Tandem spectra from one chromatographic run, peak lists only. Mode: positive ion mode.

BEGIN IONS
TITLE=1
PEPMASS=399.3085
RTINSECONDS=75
163.056 42
178.025 39
181.069 36
239.094 95
268.103 70
285.002 38
299.158 51
303.683 50
322.151 43
399.308 100
END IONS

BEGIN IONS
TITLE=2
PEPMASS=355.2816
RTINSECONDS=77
114.096 21
167.089 20
181.079 35
183.099 62
195.064 22
195.099 23
291.102 20
294.187 24
335.187 19
355.278 100
END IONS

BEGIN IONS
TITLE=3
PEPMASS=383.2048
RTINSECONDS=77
181.071 60
182.034 32
183.100 100
205.057 30
223.091 40
225.108 53
226.130 34
257.175 29
323.069 30
363.101 37
END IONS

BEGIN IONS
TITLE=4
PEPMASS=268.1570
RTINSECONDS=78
118.048 43
179.988 45
191.105 70
207.014 43
209.119 45
237.169 49
249.142 86
250.030 100
251.195 45
268.157 68
END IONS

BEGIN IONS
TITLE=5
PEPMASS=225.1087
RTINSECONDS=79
81.070 23
114.090 22
116.067 21
149.060 21
167.105 21
181.118 23
183.098 31
207.140 29
215.089 26
225.109 100
END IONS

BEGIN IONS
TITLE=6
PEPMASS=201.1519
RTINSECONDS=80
85.098 73
99.076 73
100.048 68
122.067 73
125.001 68
159.095 99
168.070 77
183.071 68
183.138 70
184.109 100
END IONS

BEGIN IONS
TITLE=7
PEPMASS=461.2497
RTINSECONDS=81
131.068 36
161.039 43
183.102 76
209.119 38
238.086 36
250.146 39
265.138 46
266.166 40
267.163 39
301.139 100
END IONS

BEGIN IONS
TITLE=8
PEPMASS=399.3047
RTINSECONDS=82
201.102 35
212.088 30
239.088 40
239.124 33
241.142 59
244.052 34
316.004 39
329.197 36
355.199 44
399.304 100
END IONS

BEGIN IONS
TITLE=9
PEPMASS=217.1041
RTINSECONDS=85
112.086 36
141.090 33
157.090 36
158.081 32
161.067 35
165.096 36
181.056 35
183.103 100
183.135 36
187.076 34
END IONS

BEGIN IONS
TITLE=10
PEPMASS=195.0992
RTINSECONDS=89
117.071 32
125.094 21
150.093 23
163.056 31
169.073 23
172.977 28
173.041 29
177.052 25
178.083 38
195.096 100
END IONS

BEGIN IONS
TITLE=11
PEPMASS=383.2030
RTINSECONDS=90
125.097 22
183.098 100
223.094 38
225.109 44
228.996 23
251.011 24
251.131 22
277.020 21
277.063 26
313.077 25
END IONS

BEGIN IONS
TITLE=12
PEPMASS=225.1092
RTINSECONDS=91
95.086 12
97.061 12
141.952 13
182.984 11
183.099 15
201.141 13
207.137 23
214.151 13
214.250 14
225.108 100
END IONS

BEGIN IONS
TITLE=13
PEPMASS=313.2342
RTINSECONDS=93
92.059 26
117.114 30
155.068 23
183.102 40
184.094 26
229.071 22
234.998 22
253.094 25
295.087 22
313.236 100
END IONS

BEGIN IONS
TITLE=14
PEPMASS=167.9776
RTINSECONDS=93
109.067 20
125.990 22
128.018 22
136.058 30
139.980 22
141.051 29
141.090 32
149.964 21
157.028 21
167.976 100
END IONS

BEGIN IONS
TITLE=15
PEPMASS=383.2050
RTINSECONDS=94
183.097 48
204.064 49
208.091 39
209.082 35
223.097 100
223.129 33
224.095 31
225.109 54
237.111 32
313.220 31
END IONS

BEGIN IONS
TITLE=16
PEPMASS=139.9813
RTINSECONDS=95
97.062 23
100.039 14
109.038 15
111.044 16
113.062 14
114.096 14
116.964 20
117.044 14
118.050 15
139.982 100
END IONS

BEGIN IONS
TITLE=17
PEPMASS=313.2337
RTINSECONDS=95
91.055 23
143.106 17
175.148 18
180.089 17
182.117 17
193.159 19
209.122 18
217.068 17
284.200 18
313.236 100
END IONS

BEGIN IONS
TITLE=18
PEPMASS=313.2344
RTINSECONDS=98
110.101 22
127.115 30
135.117 25
167.068 20
175.079 21
183.100 25
203.106 25
226.114 26
234.121 31
313.235 100
END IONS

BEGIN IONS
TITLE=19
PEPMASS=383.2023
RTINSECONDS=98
125.101 26
181.088 26
183.099 100
184.100 26
199.063 25
213.129 34
223.093 78
225.106 37
240.111 26
313.219 31
END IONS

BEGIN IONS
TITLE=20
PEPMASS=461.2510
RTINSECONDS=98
177.095 38
181.080 29
183.098 74
246.109 39
283.150 29
295.074 36
301.140 100
319.143 31
319.203 32
329.132 32
END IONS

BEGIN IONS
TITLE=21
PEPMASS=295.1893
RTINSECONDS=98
139.075 18
144.967 18
159.115 19
181.085 18
183.098 100
193.161 16
231.140 16
231.984 18
251.052 18
255.241 21
END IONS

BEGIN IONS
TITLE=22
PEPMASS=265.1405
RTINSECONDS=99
99.044 36
129.048 37
180.084 40
182.976 44
193.084 36
197.183 38
220.036 42
220.151 36
242.991 47
265.140 100
END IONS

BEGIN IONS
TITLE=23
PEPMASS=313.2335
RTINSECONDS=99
98.959 29
114.088 30
213.045 36
215.057 32
227.054 32
240.068 26
253.123 37
294.210 32
311.160 27
313.234 100
END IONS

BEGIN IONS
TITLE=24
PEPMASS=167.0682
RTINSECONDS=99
91.054 30
109.065 33
116.962 32
120.089 32
121.099 31
124.084 30
157.065 38
159.808 35
162.007 31
167.067 100
END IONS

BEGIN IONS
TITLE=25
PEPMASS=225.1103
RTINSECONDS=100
109.065 28
114.960 26
125.061 27
125.096 24
127.112 23
159.040 24
178.057 23
208.146 23
209.159 33
225.111 100
END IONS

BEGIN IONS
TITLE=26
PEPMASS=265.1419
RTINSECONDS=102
83.085 42
97.101 47
99.081 46
136.076 40
180.094 42
206.032 37
207.103 37
232.066 38
243.997 37
265.143 100
END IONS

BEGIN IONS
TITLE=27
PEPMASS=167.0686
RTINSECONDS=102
84.958 38
92.026 40
95.082 32
114.971 34
121.032 37
137.041 39
149.023 60
155.006 34
160.986 33
167.071 100
END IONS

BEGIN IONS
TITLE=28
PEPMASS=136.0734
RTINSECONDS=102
94.036 30
122.032 30
136.071 100
END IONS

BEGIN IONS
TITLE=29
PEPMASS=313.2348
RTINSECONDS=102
117.091 24
155.078 25
159.111 27
178.046 25
183.096 30
223.144 28
230.895 27
236.118 27
292.059 24
313.235 100
END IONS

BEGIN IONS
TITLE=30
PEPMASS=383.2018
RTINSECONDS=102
133.087 30
153.092 32
165.091 57
181.088 56
183.099 100
201.102 29
223.093 74
225.111 59
251.119 32
381.186 32
END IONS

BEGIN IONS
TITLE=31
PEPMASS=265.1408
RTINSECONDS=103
127.075 21
189.135 28
197.038 29
229.183 22
235.083 23
242.055 26
243.072 22
247.093 22
249.149 40
265.141 100
END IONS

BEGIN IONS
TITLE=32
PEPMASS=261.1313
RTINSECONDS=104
86.061 15
96.088 18
125.099 17
143.111 15
173.026 21
181.096 17
199.063 16
207.133 17
243.019 17
261.130 100
END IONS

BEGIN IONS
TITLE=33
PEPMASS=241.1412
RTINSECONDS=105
95.086 52
101.062 48
109.096 31
125.095 36
133.080 34
165.091 57
174.964 32
199.984 32
204.090 33
241.142 100
END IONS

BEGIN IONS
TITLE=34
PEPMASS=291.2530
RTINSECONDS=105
85.103 24
123.045 38
125.098 24
139.041 100
151.099 34
163.051 26
165.056 36
191.031 32
197.126 29
241.055 29
END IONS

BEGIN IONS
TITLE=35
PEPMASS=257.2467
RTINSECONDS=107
103.075 81
125.063 92
145.125 76
151.113 86
180.089 78
187.109 76
193.161 100
197.085 90
198.083 82
239.145 84
END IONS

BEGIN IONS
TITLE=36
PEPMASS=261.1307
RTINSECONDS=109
141.051 17
150.061 21
155.076 22
158.919 22
165.126 21
168.116 18
197.077 18
225.113 23
255.037 19
261.131 100
END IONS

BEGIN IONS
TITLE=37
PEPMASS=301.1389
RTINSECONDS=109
122.038 26
123.042 21
123.081 31
136.062 23
137.059 48
173.130 23
205.083 22
209.114 23
214.058 22
301.142 100
END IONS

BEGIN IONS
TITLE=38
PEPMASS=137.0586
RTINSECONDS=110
94.038 40
114.969 41
120.046 40
121.026 34
124.968 33
137.058 100
END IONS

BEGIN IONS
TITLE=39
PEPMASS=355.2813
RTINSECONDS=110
139.077 26
146.106 25
181.088 26
183.036 25
183.099 100
195.056 35
197.121 29
268.087 34
336.156 34
355.284 83
END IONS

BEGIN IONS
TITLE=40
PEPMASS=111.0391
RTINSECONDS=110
83.043 26
87.003 49
96.009 20
97.929 32
100.131 19
111.040 100
END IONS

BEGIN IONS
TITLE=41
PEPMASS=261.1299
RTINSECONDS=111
131.982 8
135.118 10
146.047 8
159.115 9
199.007 10
211.082 9
227.075 10
227.163 11
231.046 9
261.130 100
END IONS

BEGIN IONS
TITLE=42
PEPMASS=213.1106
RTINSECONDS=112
95.085 28
103.038 28
123.051 28
125.069 41
125.988 30
149.097 28
153.052 34
167.072 33
178.094 35
213.110 100
END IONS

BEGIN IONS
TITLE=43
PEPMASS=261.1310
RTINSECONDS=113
97.067 9
136.065 10
179.069 10
181.083 8
187.076 9
188.971 8
191.045 8
194.961 9
228.133 8
261.132 100
END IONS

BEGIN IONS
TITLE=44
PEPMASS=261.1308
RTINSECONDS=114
89.058 8
143.111 11
152.028 7
174.998 9
185.134 7
196.162 7
209.174 8
226.141 10
243.051 9
261.131 100
END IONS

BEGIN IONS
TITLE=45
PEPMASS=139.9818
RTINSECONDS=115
97.065 95
98.984 31
112.077 35
113.098 36
116.966 54
121.973 31
123.080 88
126.044 39
126.963 35
139.982 100
END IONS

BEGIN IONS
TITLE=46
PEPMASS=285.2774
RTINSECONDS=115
95.084 97
127.036 78
127.081 74
196.083 73
223.090 76
240.161 75
247.237 74
251.215 79
267.059 86
285.281 100
END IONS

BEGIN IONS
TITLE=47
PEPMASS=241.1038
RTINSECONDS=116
85.101 45
109.065 53
134.094 53
155.073 100
178.043 46
181.048 65
195.003 59
199.981 44
224.107 49
239.157 54
END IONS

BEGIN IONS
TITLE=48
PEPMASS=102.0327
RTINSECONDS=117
79.018 100
80.033 44
88.022 55
91.024 43
91.104 9
END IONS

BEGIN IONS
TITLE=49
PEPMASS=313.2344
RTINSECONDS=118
124.047 24
135.118 23
153.020 29
183.056 22
183.105 19
185.088 22
226.096 21
239.102 21
263.091 21
313.235 100
END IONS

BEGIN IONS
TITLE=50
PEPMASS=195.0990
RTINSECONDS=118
89.062 24
99.048 21
137.026 20
148.072 19
162.055 20
168.137 19
177.124 20
179.071 22
185.042 18
195.098 100
END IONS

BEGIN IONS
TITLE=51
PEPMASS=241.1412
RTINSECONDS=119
137.097 30
147.117 33
155.068 31
179.079 36
181.049 39
189.050 39
203.097 31
207.144 39
223.059 35
241.145 100
END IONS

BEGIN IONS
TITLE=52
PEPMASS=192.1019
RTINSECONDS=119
100.034 16
105.072 18
139.980 19
145.106 16
147.004 20
149.967 19
167.976 54
175.111 15
181.059 16
192.104 100
END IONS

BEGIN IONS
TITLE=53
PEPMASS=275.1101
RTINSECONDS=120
89.058 6
95.086 7
193.001 7
200.083 7
209.079 7
241.138 7
257.216 7
257.242 7
258.129 7
275.110 100
END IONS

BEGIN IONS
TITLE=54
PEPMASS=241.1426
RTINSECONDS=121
83.089 23
93.070 30
101.058 24
115.129 23
155.039 24
179.075 24
223.105 24
223.137 23
225.081 33
241.141 100
END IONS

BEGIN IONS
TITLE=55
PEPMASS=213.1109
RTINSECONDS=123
113.003 30
121.065 32
150.003 45
153.087 55
154.065 34
155.108 31
195.102 43
196.059 32
201.062 32
213.110 100
END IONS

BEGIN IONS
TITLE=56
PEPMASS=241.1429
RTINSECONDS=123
121.069 34
127.106 28
128.107 29
135.085 31
141.115 31
149.072 31
165.093 29
200.066 29
223.095 47
241.140 100
END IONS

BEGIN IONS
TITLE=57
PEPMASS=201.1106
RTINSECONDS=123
85.026 52
97.102 62
132.112 65
139.059 56
155.111 58
155.120 63
158.969 66
180.075 65
183.025 56
183.099 100
END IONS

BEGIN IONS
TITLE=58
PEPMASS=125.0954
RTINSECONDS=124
79.056 29
83.046 30
84.041 31
84.956 21
99.022 31
102.970 26
107.085 46
115.028 22
123.081 26
125.094 100
END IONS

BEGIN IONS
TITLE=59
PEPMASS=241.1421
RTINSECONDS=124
113.062 29
156.998 26
165.092 24
178.051 26
194.074 27
206.114 27
207.074 34
207.140 25
215.077 42
241.141 100
END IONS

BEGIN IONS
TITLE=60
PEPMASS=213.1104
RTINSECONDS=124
97.065 58
130.086 64
140.999 48
153.090 70
155.070 63
167.066 73
195.070 53
195.101 100
195.146 54
213.113 76
END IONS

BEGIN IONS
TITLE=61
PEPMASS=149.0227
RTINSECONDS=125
88.073 29
107.051 33
107.089 32
119.007 30
121.027 18
130.007 20
131.004 22
131.086 23
132.007 31
149.022 100
END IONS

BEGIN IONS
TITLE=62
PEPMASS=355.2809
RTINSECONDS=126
131.049 25
137.098 20
156.107 33
165.058 21
181.093 26
183.154 21
196.095 26
206.143 21
221.040 28
355.284 100
END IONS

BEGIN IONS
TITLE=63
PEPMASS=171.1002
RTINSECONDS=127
111.080 38
125.097 28
128.072 32
129.056 28
143.108 34
145.075 28
153.089 48
153.128 30
159.067 26
171.098 100
END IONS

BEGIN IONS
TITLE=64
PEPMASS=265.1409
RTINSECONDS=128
133.085 24
141.094 25
174.016 23
200.091 23
203.109 24
207.112 32
245.128 25
246.025 29
255.104 29
265.143 100
END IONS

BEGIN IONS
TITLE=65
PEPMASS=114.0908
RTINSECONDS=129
97.062 32
114.091 100
END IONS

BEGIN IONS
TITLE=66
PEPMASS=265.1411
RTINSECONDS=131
107.073 15
111.120 19
117.117 21
150.057 19
165.094 15
189.123 17
197.026 16
249.144 36
261.072 21
265.141 100
END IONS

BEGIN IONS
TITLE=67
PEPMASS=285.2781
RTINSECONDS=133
107.083 100
155.073 44
225.109 52
242.081 51
253.087 79
258.033 46
267.114 45
267.151 51
272.086 83
285.277 59
END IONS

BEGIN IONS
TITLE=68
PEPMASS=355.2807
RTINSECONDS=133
181.080 55
183.103 34
187.109 34
223.095 69
225.105 37
227.983 41
248.106 37
250.011 41
270.151 34
355.279 100
END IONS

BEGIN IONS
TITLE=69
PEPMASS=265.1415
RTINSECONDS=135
85.063 57
136.060 56
170.096 60
180.094 59
189.083 52
207.006 64
209.119 56
224.130 57
249.152 74
265.140 100
END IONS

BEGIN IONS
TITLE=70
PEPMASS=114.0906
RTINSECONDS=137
96.083 7
97.067 12
104.013 13
114.091 100
END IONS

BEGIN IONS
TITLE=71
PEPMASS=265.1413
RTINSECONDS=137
99.079 79
112.077 67
167.117 70
181.069 63
188.081 65
235.107 70
243.078 72
245.159 65
246.084 68
265.142 100
END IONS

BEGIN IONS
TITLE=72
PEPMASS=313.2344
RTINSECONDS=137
99.115 24
147.081 22
151.035 22
157.067 22
181.101 22
206.086 22
208.111 22
220.074 27
231.131 24
313.231 100
END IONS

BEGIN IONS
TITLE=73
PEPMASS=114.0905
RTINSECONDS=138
87.042 7
95.082 9
97.067 7
114.091 100
END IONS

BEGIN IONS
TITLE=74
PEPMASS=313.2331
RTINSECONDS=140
91.054 24
114.094 20
135.085 25
149.026 19
167.143 24
215.182 20
267.130 21
293.152 21
297.155 22
313.234 100
END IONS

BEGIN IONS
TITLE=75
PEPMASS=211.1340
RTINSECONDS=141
95.049 87
99.041 100
103.038 59
123.992 66
135.117 68
137.098 57
139.084 69
143.999 55
153.089 97
187.046 72
END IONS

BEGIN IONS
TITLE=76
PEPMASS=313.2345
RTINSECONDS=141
103.040 17
139.115 17
163.150 16
171.100 16
183.121 14
219.132 15
249.188 14
259.078 16
306.151 20
313.232 100
END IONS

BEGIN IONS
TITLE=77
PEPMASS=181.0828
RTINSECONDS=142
93.067 62
116.009 56
116.962 56
117.039 63
122.108 67
131.973 59
136.073 80
159.901 100
159.967 99
169.058 55
END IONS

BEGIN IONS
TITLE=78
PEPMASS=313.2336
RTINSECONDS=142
149.065 36
181.934 23
183.100 54
187.008 22
224.038 22
227.108 23
241.123 23
291.058 25
295.244 23
313.236 100
END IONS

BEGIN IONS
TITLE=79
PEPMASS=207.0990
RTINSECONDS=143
95.084 34
100.051 37
127.077 40
141.009 48
149.062 36
177.055 40
181.059 35
185.995 36
190.101 44
207.101 100
END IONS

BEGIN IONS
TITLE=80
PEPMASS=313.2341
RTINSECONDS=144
131.088 19
142.123 18
158.974 19
181.166 20
233.079 19
243.134 19
253.136 22
271.067 18
294.182 20
313.236 100
END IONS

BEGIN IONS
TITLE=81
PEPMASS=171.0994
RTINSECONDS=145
99.043 15
101.022 15
102.026 16
110.104 16
124.118 15
153.092 21
155.106 19
160.097 16
161.083 21
171.099 100
END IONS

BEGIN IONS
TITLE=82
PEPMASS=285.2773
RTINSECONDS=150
103.081 100
111.044 91
125.095 85
130.059 79
147.083 89
192.091 86
194.063 96
199.041 95
219.202 80
259.096 88
END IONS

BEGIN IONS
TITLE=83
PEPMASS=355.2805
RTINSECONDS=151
121.067 20
124.078 24
181.080 21
183.100 20
184.102 24
188.089 22
246.119 19
251.084 32
280.179 20
355.278 100
END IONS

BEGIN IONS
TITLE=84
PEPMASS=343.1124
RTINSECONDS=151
116.071 52
137.062 58
193.052 86
219.038 67
236.108 55
261.121 58
264.007 55
268.067 53
330.172 57
341.272 100
END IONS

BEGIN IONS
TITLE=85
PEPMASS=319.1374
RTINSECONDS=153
103.081 17
179.037 17
194.060 21
199.021 18
212.097 19
221.117 18
222.093 18
272.197 18
301.082 20
319.138 100
END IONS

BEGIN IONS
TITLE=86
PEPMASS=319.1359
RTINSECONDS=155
97.103 17
133.050 17
179.066 17
194.067 24
210.081 26
246.050 18
261.160 17
281.108 18
317.221 19
319.136 100
END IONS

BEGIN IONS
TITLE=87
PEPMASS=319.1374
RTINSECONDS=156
148.117 25
167.033 25
167.067 35
178.064 28
230.081 33
277.037 27
299.057 26
300.165 25
302.140 25
319.135 100
END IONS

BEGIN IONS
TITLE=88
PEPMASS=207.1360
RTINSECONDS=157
99.046 68
116.103 54
117.065 56
123.077 54
149.125 70
151.079 85
165.090 100
176.080 95
191.147 68
205.137 63
END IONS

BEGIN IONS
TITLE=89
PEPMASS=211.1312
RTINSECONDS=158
135.079 100
144.006 64
147.118 60
153.092 72
155.068 69
169.120 80
183.071 61
183.130 64
193.125 61
194.085 57
END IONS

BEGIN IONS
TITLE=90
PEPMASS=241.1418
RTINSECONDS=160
90.054 23
124.078 20
132.110 20
145.108 27
149.096 32
163.110 21
183.102 36
204.986 22
224.116 20
241.141 100
END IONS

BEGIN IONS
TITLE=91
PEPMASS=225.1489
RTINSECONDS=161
105.068 100
121.062 84
149.093 93
157.088 66
165.091 92
167.068 70
195.097 67
207.138 84
209.080 82
221.076 72
END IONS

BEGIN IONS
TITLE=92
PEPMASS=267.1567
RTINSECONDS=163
109.098 8
179.061 8
203.144 9
231.140 9
233.124 8
249.115 16
249.149 14
251.127 13
260.094 8
267.157 100
END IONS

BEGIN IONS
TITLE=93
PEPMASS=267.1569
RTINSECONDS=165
87.048 10
93.069 9
123.075 11
153.060 8
184.099 8
209.115 8
227.129 11
231.146 10
249.112 23
267.155 100
END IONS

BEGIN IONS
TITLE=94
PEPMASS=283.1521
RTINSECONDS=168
109.065 12
125.030 11
184.105 11
211.094 17
222.085 22
249.144 12
265.145 12
267.156 17
281.135 25
283.154 100
END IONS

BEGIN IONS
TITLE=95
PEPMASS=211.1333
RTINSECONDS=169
109.062 34
133.097 45
153.092 48
168.098 35
169.123 47
175.108 34
192.144 50
193.121 54
195.098 40
211.136 100
END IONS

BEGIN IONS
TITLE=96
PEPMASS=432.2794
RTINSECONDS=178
103.041 15
133.085 36
177.109 21
207.103 14
267.124 12
267.158 13
298.177 15
415.252 100
416.251 21
432.276 57
END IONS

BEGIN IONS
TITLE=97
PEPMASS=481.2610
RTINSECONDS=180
137.059 33
181.050 12
254.103 6
265.140 6
267.154 16
297.112 7
315.121 13
316.126 7
479.249 7
481.262 100
END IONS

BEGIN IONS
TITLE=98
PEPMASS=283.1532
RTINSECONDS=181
99.043 13
133.062 14
161.056 13
168.077 15
172.131 20
196.073 28
211.098 25
265.147 28
267.173 14
283.151 100
END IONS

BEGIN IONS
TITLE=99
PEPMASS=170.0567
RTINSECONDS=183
95.050 13
107.086 14
123.077 26
123.120 17
141.129 16
143.107 17
153.092 24
155.033 23
159.070 15
170.057 100
END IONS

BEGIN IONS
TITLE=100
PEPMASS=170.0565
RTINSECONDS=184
93.034 10
93.072 10
94.063 10
99.046 11
111.048 10
111.080 15
151.112 13
153.091 12
155.032 17
170.058 100
END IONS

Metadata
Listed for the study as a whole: Homo sapiens, environmental samples
Acquired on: maXis
Preparation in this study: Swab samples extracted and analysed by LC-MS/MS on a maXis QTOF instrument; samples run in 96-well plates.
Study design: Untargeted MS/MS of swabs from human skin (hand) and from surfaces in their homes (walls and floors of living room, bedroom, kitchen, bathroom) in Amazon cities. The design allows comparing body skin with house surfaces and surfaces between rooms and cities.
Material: house floor surface
Project: Amazon skin and environmental samples
